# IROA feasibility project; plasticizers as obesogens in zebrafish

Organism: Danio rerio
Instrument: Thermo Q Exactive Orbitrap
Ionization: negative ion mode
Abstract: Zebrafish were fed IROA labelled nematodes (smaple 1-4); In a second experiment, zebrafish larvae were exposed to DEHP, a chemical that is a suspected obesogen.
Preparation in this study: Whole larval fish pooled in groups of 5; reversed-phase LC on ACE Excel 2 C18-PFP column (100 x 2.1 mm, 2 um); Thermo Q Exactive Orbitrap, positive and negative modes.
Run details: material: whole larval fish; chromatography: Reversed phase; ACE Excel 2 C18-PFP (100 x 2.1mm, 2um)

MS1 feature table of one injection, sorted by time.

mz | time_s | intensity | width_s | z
93.008 | 602 | 4.2e4 | 36 | -
444.159 | 602 | 2.9e4 | 1 | -
173.118 | 602 | 7.1e4 | 2 | -
406.066 | 602 | 3.8e4 | 1 | -
113.035 | 602 | 2.3e4 | 51 | -
112.989 | 603 | 7.0e4 | 1 | -
209.036 | 603 | 6.5e4 | 3 | 1
211.098 | 603 | 3.0e4 | 3 | -
277.024 | 603 | 2.3e4 | 2 | -
171.103 | 603 | 8.3e4 | 3 | 1
226.027 | 603 | 2.5e4 | 5 | -
243.160 | 603 | 3.8e4 | 2 | -
186.041 | 604 | 6.3e4 | 2 | -
260.113 | 604 | 6.2e4 | 2 | 1
232.915 | 604 | 2.7e4 | 49 | -
347.243 | 604 | 8.6e4 | 2 | 1
215.128 | 604 | 2.5e4 | 2 | -
146.961 | 604 | 1.2e5 | 51 | -
198.936 | 604 | 2.6e4 | 40 | -
249.022 | 605 | 2.5e4 | 2 | -
361.140 | 605 | 1.2e5 | 2 | 1
109.041 | 605 | 3.6e4 | 41 | -
259.155 | 605 | 2.3e4 | 3 | -
83.036 | 606 | 2.1e4 | 13 | -
176.960 | 607 | 3.7e4 | 50 | -
378.919 | 607 | 5.0e4 | 49 | -
164.927 | 608 | 1.6e5 | 50 | -
310.930 | 608 | 7.4e4 | 49 | -
166.924 | 608 | 5.2e4 | 50 | -
325.130 | 608 | 1.2e5 | 2 | 1
143.035 | 609 | 7.3e4 | 2 | -
164.957 | 609 | 6.3e4 | 50 | -
186.041 | 609 | 5.6e4 | 2 | 1
92.025 | 609 | 3.8e4 | 6 | -
260.113 | 609 | 3.7e4 | 2 | -
231.932 | 609 | 2.2e4 | 50 | -
257.139 | 609 | 3.9e4 | 3 | 1
178.949 | 609 | 5.4e4 | 82 | -
245.048 | 609 | 4.6e4 | 2 | 1
251.096 | 610 | 5.1e4 | 2 | 1
273.135 | 610 | 2.1e4 | 2 | -
367.213 | 611 | 2.1e4 | 5 | 1
112.989 | 612 | 6.0e4 | 12 | -
304.914 | 612 | 4.8e4 | 49 | 1
533.129 | 613 | 2.1e4 | 2 | 1
158.979 | 613 | 9.4e4 | 51 | -
175.959 | 614 | 8.3e4 | 51 | -
187.097 | 614 | 2.5e4 | 5 | -
83.024 | 614 | 8.2e4 | 25 | -
215.128 | 614 | 1.5e5 | 2 | 1
181.087 | 614 | 3.1e4 | 4 | 1
347.244 | 615 | 6.5e4 | 2 | 1
239.093 | 615 | 3.5e4 | 3 | -
271.154 | 616 | 2.4e4 | 5 | -
93.008 | 616 | 3.6e4 | 14 | -
155.071 | 616 | 3.5e4 | 6 | -
213.114 | 617 | 3.4e4 | 2 | 1
92.007 | 617 | 7.8e4 | 8 | -
88.988 | 617 | 6.3e4 | 5 | -
92.025 | 617 | 4.2e4 | 7 | -
180.030 | 617 | 2.8e4 | 9 | -
89.024 | 617 | 3.2e4 | 51 | -
241.107 | 617 | 2.1e4 | 3 | -
264.012 | 618 | 6.3e4 | 7 | 1
319.131 | 618 | 6.6e4 | 3 | 1
281.002 | 618 | 2.6e4 | 7 | 1
245.056 | 618 | 2.2e4 | 2 | -
215.128 | 618 | 4.6e4 | 3 | -
90.998 | 618 | 2.4e4 | 14 | -
243.124 | 619 | 2.8e4 | 3 | 1
294.843 | 620 | 9.4e4 | 3 | 1
292.846 | 620 | 4.9e4 | 2 | 1
273.171 | 620 | 3.0e4 | 3 | 1
290.144 | 620 | 2.2e4 | 3 | 1
367.213 | 621 | 3.5e4 | 2 | 1
92.025 | 622 | 4.0e4 | 4 | -
225.113 | 622 | 2.9e4 | 2 | 1
370.114 | 622 | 2.9e4 | 2 | -
443.154 | 623 | 2.0e4 | 2 | 1
340.122 | 624 | 3.6e4 | 2 | 1
90.998 | 624 | 2.3e4 | 1 | -
449.277 | 624 | 5.4e4 | 2 | 1
283.119 | 625 | 3.7e4 | 3 | 1
211.098 | 625 | 9.9e4 | 3 | 1
90.999 | 625 | 2.4e4 | 2 | -
223.097 | 626 | 9.9e4 | 2 | 1
179.108 | 626 | 8.9e4 | 2 | 1
245.079 | 626 | 2.6e4 | 2 | 1
112.979 | 626 | 2.1e4 | 2 | -
237.111 | 627 | 7.8e4 | 2 | 1
88.003 | 628 | 2.0e4 | 31 | -
439.246 | 629 | 4.4e4 | 2 | 1
287.151 | 629 | 7.0e4 | 2 | 1
227.129 | 630 | 3.5e4 | 3 | -
93.008 | 630 | 3.4e4 | 6 | -
446.907 | 630 | 2.7e4 | 49 | -
171.103 | 631 | 6.2e4 | 3 | 1
92.025 | 631 | 4.3e4 | 10 | -
363.121 | 632 | 2.2e4 | 3 | 1
329.233 | 632 | 3.7e4 | 3 | 1
253.144 | 633 | 2.1e4 | 3 | -
180.079 | 633 | 2.4e4 | 3 | -
128.959 | 633 | 2.2e4 | 50 | -
417.214 | 633 | 2.4e4 | 3 | 1
173.118 | 634 | 1.1e5 | 2 | 1
255.160 | 634 | 2.3e4 | 2 | 1
153.007 | 634 | 2.7e4 | 6 | -
198.041 | 634 | 2.8e4 | 2 | -
378.151 | 635 | 2.9e4 | 2 | 1
359.090 | 635 | 2.5e4 | 2 | 1
372.135 | 635 | 2.2e4 | 2 | -
278.153 | 635 | 2.6e4 | 2 | -
92.025 | 635 | 4.0e4 | 7 | -
112.979 | 636 | 2.5e4 | 4 | -
439.246 | 636 | 4.3e4 | 2 | 1
92.007 | 636 | 7.9e4 | 9 | -
210.040 | 636 | 7.8e4 | 4 | 1
330.138 | 638 | 8.3e4 | 2 | 1
169.087 | 639 | 7.4e4 | 3 | 1
267.086 | 639 | 2.6e4 | 3 | 1
93.008 | 639 | 3.4e4 | 11 | -
298.138 | 639 | 2.1e4 | 2 | -
112.989 | 640 | 6.4e4 | 7 | -
335.124 | 641 | 8.5e4 | 2 | 1
146.966 | 641 | 3.9e4 | 33 | -
119.947 | 641 | 3.9e4 | 50 | -
271.154 | 641 | 2.9e4 | 3 | 1
90.999 | 641 | 2.6e4 | 23 | -
83.024 | 642 | 7.4e4 | 14 | -
112.979 | 642 | 2.2e4 | 5 | -
92.025 | 642 | 4.3e4 | 4 | -
197.963 | 642 | 3.7e4 | 32 | -
141.092 | 642 | 2.4e4 | 3 | -
403.197 | 643 | 3.9e4 | 3 | 1
170.944 | 643 | 2.8e4 | 50 | -
229.144 | 644 | 2.2e4 | 3 | -
104.954 | 644 | 7.3e4 | 50 | -
285.170 | 644 | 2.3e4 | 3 | 1
227.129 | 645 | 4.1e4 | 2 | 1
127.015 | 645 | 2.2e4 | 50 | -
367.213 | 645 | 2.2e4 | 3 | 1
514.895 | 645 | 2.1e4 | 48 | -
248.960 | 645 | 1.5e5 | 50 | -
306.919 | 645 | 3.3e4 | 49 | -
316.947 | 646 | 7.7e4 | 49 | -
238.931 | 646 | 3.6e4 | 49 | -
225.150 | 646 | 7.0e4 | 3 | 1
112.989 | 647 | 5.8e4 | 9 | -
165.056 | 647 | 3.4e4 | 2 | -
223.098 | 647 | 2.3e4 | 2 | -
129.976 | 647 | 9.3e4 | 50 | -
92.025 | 647 | 4.6e4 | 1 | -
92.025 | 648 | 4.1e4 | 1 | -
135.971 | 648 | 4.0e4 | 51 | -
229.144 | 648 | 3.1e4 | 3 | 1
452.921 | 649 | 2.5e4 | 48 | -
83.036 | 649 | 2.1e4 | 8 | -
384.936 | 650 | 3.6e4 | 49 | -
351.218 | 650 | 8.3e4 | 3 | 1
241.145 | 650 | 5.5e4 | 6 | 1
169.087 | 651 | 4.6e4 | 3 | 1
496.073 | 652 | 2.2e4 | 4 | -
93.008 | 652 | 3.9e4 | 26 | -
88.988 | 652 | 3.9e4 | 1 | -
376.071 | 652 | 3.0e4 | 1 | -
736.402 | 653 | 1.5e5 | 2 | -
276.145 | 653 | 1.0e5 | 2 | 1
328.116 | 653 | 8.8e4 | 2 | -
401.132 | 653 | 4.1e4 | 3 | -
350.099 | 653 | 3.2e4 | 3 | -
541.229 | 653 | 2.9e4 | 2 | -
84.081 | 653 | 1.3e5 | 2 | -
564.292 | 653 | 5.1e4 | 1 | -
94.980 | 653 | 2.6e4 | 35 | -
586.274 | 653 | 2.5e4 | 1 | -
730.383 | 653 | 2.2e4 | 2 | -
551.256 | 653 | 1.4e5 | 2 | 1
92.007 | 653 | 1.1e5 | 20 | -
545.241 | 653 | 5.6e4 | 2 | -
98.995 | 653 | 5.1e4 | 2 | -
230.501 | 653 | 4.9e4 | 3 | -
619.243 | 653 | 3.5e4 | 3 | -
156.274 | 653 | 2.8e4 | 2 | -
989.532 | 653 | 2.8e4 | 1 | -
266.116 | 653 | 1.0e5 | 2 | 1
326.127 | 653 | 7.6e4 | 3 | -
230.505 | 653 | 6.7e4 | 2 | -
737.399 | 653 | 6.0e4 | 2 | -
804.383 | 653 | 3.5e4 | 2 | -
613.226 | 653 | 2.2e4 | 2 | -
428.086 | 653 | 7.1e4 | 3 | 1
434.101 | 653 | 5.7e4 | 4 | -
229.772 | 653 | 5.0e4 | 3 | -
314.101 | 653 | 2.5e4 | 2 | -
285.125 | 653 | 2.1e4 | 1 | -
155.861 | 654 | 1.5e5 | 3 | -
92.025 | 654 | 5.1e4 | 8 | -
431.229 | 654 | 5.0e4 | 2 | -
88.988 | 654 | 4.2e4 | 2 | -
233.148 | 654 | 2.2e4 | 2 | -
90.912 | 654 | 2.0e4 | 2 | -
356.087 | 654 | 3.3e4 | 4 | -
314.183 | 654 | 4.8e4 | 2 | 1
502.090 | 654 | 2.1e4 | 2 | -
187.134 | 655 | 2.8e4 | 3 | -
127.015 | 655 | 2.1e4 | 30 | -
87.008 | 655 | 3.8e4 | 75 | -
309.170 | 656 | 3.2e4 | 2 | 1
304.914 | 656 | 2.9e4 | 29 | -
112.979 | 656 | 2.5e4 | 3 | -
154.991 | 656 | 2.6e4 | 2 | -
297.048 | 656 | 2.5e4 | 2 | 1
196.025 | 657 | 8.8e4 | 12 | -
119.947 | 657 | 3.9e4 | 30 | -
197.963 | 657 | 3.5e4 | 30 | -
397.221 | 658 | 1.4e5 | 3 | 1
365.210 | 658 | 2.8e4 | 2 | 1
465.208 | 658 | 2.3e4 | 2 | 1
271.192 | 658 | 4.7e4 | 3 | 1
92.025 | 658 | 4.8e4 | 3 | -
301.166 | 659 | 4.6e4 | 2 | 1
269.139 | 659 | 2.3e4 | 4 | -
140.986 | 659 | 7.3e4 | 83 | -
176.960 | 659 | 2.6e4 | 30 | -
112.989 | 660 | 5.8e4 | 5 | -
361.140 | 660 | 3.3e4 | 2 | 1
112.998 | 660 | 7.2e4 | 22 | 1
251.126 | 660 | 5.7e4 | 2 | 1
329.177 | 660 | 4.4e4 | 2 | -
378.919 | 661 | 4.2e4 | 29 | -
310.930 | 661 | 6.1e4 | 29 | -
166.924 | 661 | 3.9e4 | 30 | -
243.160 | 661 | 2.1e4 | 3 | -
92.025 | 661 | 4.9e4 | 2 | -
170.944 | 661 | 2.9e4 | 29 | -
83.024 | 662 | 7.2e4 | 13 | -
164.957 | 662 | 5.7e4 | 31 | -
232.914 | 663 | 2.2e4 | 29 | -
152.035 | 663 | 2.6e4 | 5 | -
104.954 | 664 | 7.2e4 | 30 | -
293.139 | 664 | 7.4e4 | 5 | 1
450.278 | 664 | 3.1e4 | 4 | 1
92.025 | 665 | 5.9e4 | 4 | 1
397.221 | 665 | 1.3e5 | 2 | 1
365.210 | 665 | 3.1e4 | 2 | 1
465.207 | 665 | 2.3e4 | 2 | 1
449.277 | 666 | 1.3e5 | 4 | -
241.145 | 666 | 3.5e4 | 3 | 1
299.186 | 666 | 3.3e4 | 3 | 1
439.247 | 666 | 2.9e4 | 4 | 1
256.191 | 666 | 2.8e4 | 2 | 1
403.270 | 666 | 2.7e4 | 4 | -
215.164 | 667 | 5.6e4 | 2 | 1
179.071 | 667 | 7.2e4 | 3 | -
213.149 | 668 | 1.4e5 | 3 | 1
180.079 | 668 | 4.4e4 | 4 | -
92.007 | 669 | 8.2e4 | 7 | -
307.130 | 669 | 5.1e4 | 3 | 1
190.051 | 669 | 2.5e4 | 3 | -
285.065 | 670 | 4.4e4 | 3 | 1
93.008 | 670 | 3.7e4 | 10 | -
275.037 | 670 | 2.7e4 | 3 | -
240.059 | 670 | 1.5e5 | 3 | -
223.028 | 670 | 1.0e5 | 3 | -
241.055 | 670 | 8.4e4 | 3 | 1
114.990 | 670 | 4.2e4 | 33 | -
301.166 | 670 | 5.0e4 | 2 | 1
92.025 | 671 | 5.4e4 | 3 | -
265.142 | 671 | 2.2e4 | 2 | -
356.132 | 671 | 6.6e4 | 2 | 1
139.999 | 671 | 3.3e4 | 2 | -
113.989 | 671 | 9.7e4 | 174 | -
197.021 | 672 | 4.5e4 | 7 | -
281.002 | 672 | 3.7e4 | 7 | -
197.990 | 672 | 2.2e4 | 6 | -
125.097 | 672 | 5.8e4 | 3 | -
112.979 | 672 | 2.2e4 | 3 | -
237.075 | 673 | 9.5e4 | 3 | 1
211.134 | 673 | 3.9e4 | 3 | 1
299.186 | 673 | 1.0e5 | 3 | 1
92.025 | 673 | 5.6e4 | 3 | 1
353.234 | 673 | 4.4e4 | 2 | 1
446.907 | 674 | 2.3e4 | 29 | -
452.921 | 674 | 2.7e4 | 29 | -
293.139 | 675 | 2.3e4 | 2 | 1
351.218 | 676 | 4.6e4 | 3 | 1
227.129 | 677 | 1.1e5 | 3 | 1
255.160 | 677 | 2.1e4 | 3 | 1
112.989 | 677 | 5.9e4 | 8 | -
287.186 | 678 | 4.2e4 | 4 | 1
171.066 | 678 | 1.6e5 | 2 | 1
356.132 | 678 | 7.4e4 | 2 | 1
248.960 | 678 | 1.6e5 | 30 | -
199.097 | 678 | 4.4e4 | 4 | 1
120.057 | 678 | 2.4e4 | 31 | -
188.951 | 679 | 1.3e5 | 3 | 1
187.134 | 679 | 4.8e4 | 2 | 1
316.947 | 680 | 8.3e4 | 29 | 1
144.961 | 680 | 2.9e4 | 3 | -
256.939 | 680 | 2.3e4 | 3 | -
90.999 | 680 | 2.5e4 | 29 | -
291.124 | 680 | 2.2e4 | 2 | -
221.082 | 681 | 1.3e5 | 2 | 1
520.909 | 681 | 2.1e4 | 29 | -
384.936 | 681 | 3.8e4 | 29 | -
306.919 | 682 | 3.5e4 | 29 | -
238.931 | 682 | 4.2e4 | 29 | -
185.118 | 682 | 3.1e4 | 2 | 1
290.198 | 682 | 2.5e4 | 11 | -
190.929 | 682 | 1.2e5 | 82 | -
146.939 | 682 | 1.0e5 | 83 | -
129.976 | 682 | 9.9e4 | 30 | -
152.035 | 683 | 3.3e4 | 5 | -
146.966 | 683 | 4.4e4 | 30 | -
468.087 | 684 | 6.2e4 | 1 | -
390.069 | 684 | 3.0e4 | 1 | -
410.053 | 684 | 2.5e4 | 1 | -
289.069 | 684 | 2.3e4 | 1 | -
144.992 | 684 | 2.0e4 | 31 | -
93.008 | 684 | 3.7e4 | 6 | -
271.192 | 684 | 2.8e4 | 3 | -
293.139 | 685 | 1.4e5 | 2 | -
462.071 | 685 | 5.4e4 | 1 | -
162.839 | 685 | 4.4e4 | 3 | -
193.058 | 685 | 1.0e5 | 2 | -
389.997 | 685 | 4.5e4 | 2 | -
349.102 | 685 | 1.3e5 | 3 | -
619.223 | 685 | 1.3e5 | 2 | 1
98.995 | 685 | 6.6e4 | 3 | -
215.010 | 685 | 6.4e4 | 202 | -
160.842 | 685 | 5.9e4 | 3 | -
832.332 | 686 | 9.7e4 | 2 | 1
613.207 | 686 | 8.4e4 | 2 | -
118.066 | 686 | 7.8e4 | 2 | -
118.992 | 686 | 6.7e4 | 7 | -
384.082 | 686 | 5.8e4 | 2 | -
264.568 | 686 | 1.0e5 | 1 | -
310.129 | 686 | 8.2e4 | 1 | -
609.195 | 686 | 3.1e4 | 2 | -
92.007 | 686 | 9.9e4 | 38 | -
263.674 | 686 | 8.8e4 | 1 | -
395.085 | 686 | 5.5e4 | 3 | -
164.072 | 686 | 3.3e4 | 2 | -
103.055 | 686 | 2.2e4 | 2 | -
92.025 | 686 | 6.2e4 | 2 | -
877.366 | 686 | 1.2e5 | 2 | 1
348.166 | 686 | 4.7e4 | 3 | -
916.370 | 687 | 8.1e4 | 1 | 1
287.185 | 687 | 5.5e4 | 3 | -
658.233 | 687 | 4.5e4 | 1 | -
176.936 | 687 | 3.0e4 | 67 | -
401.111 | 687 | 1.4e5 | 2 | -
433.092 | 687 | 1.5e5 | 3 | 1
955.385 | 687 | 1.2e5 | 2 | 1
130.065 | 687 | 7.6e4 | 3 | -
116.050 | 687 | 4.7e4 | 2 | -
691.227 | 687 | 3.7e4 | 2 | -
185.071 | 687 | 2.8e4 | 1 | -
363.091 | 688 | 9.2e4 | 2 | -
388.112 | 688 | 8.2e4 | 2 | -
100.003 | 688 | 8.0e4 | 3 | -
349.140 | 688 | 7.5e4 | 2 | -
697.245 | 688 | 7.2e4 | 2 | 1
399.122 | 688 | 6.0e4 | 2 | -
423.094 | 688 | 4.4e4 | 3 | -
229.424 | 688 | 6.4e4 | 1 | -
155.108 | 688 | 2.9e4 | 3 | -
449.065 | 688 | 2.4e4 | 2 | -
228.707 | 688 | 2.1e4 | 1 | -
387.098 | 688 | 2.1e4 | 2 | -
501.079 | 688 | 3.9e4 | 2 | -
232.070 | 688 | 3.8e4 | 2 | -
765.235 | 688 | 2.3e4 | 2 | -
402.117 | 688 | 2.1e4 | 2 | -
91.030 | 688 | 2.1e4 | 2 | -
507.095 | 689 | 4.8e4 | 2 | -
429.080 | 689 | 3.1e4 | 2 | -
294.985 | 689 | 2.5e4 | 4 | -
92.025 | 689 | 5.5e4 | 2 | -
196.025 | 689 | 3.9e4 | 63 | 1
112.989 | 690 | 6.1e4 | 8 | -
248.980 | 690 | 6.7e4 | 5 | -
176.960 | 690 | 2.1e4 | 50 | -
242.943 | 691 | 1.6e5 | 65 | -
183.103 | 691 | 2.2e4 | 3 | -
265.142 | 691 | 3.9e4 | 2 | 1
249.113 | 691 | 3.0e4 | 2 | 1
112.999 | 692 | 7.3e4 | 9 | 1
166.924 | 692 | 3.1e4 | 49 | -
164.957 | 692 | 5.2e4 | 134 | -
310.930 | 692 | 4.9e4 | 68 | -
211.134 | 692 | 3.4e4 | 3 | 1
92.025 | 692 | 6.0e4 | 2 | 1
378.919 | 693 | 3.4e4 | 63 | -
221.118 | 693 | 2.3e4 | 2 | 1
92.025 | 694 | 6.2e4 | 16 | -
331.248 | 694 | 3.2e4 | 3 | 1
83.024 | 694 | 6.4e4 | 161 | -
387.287 | 694 | 4.4e4 | 3 | 1
164.927 | 694 | 9.2e4 | 60 | -
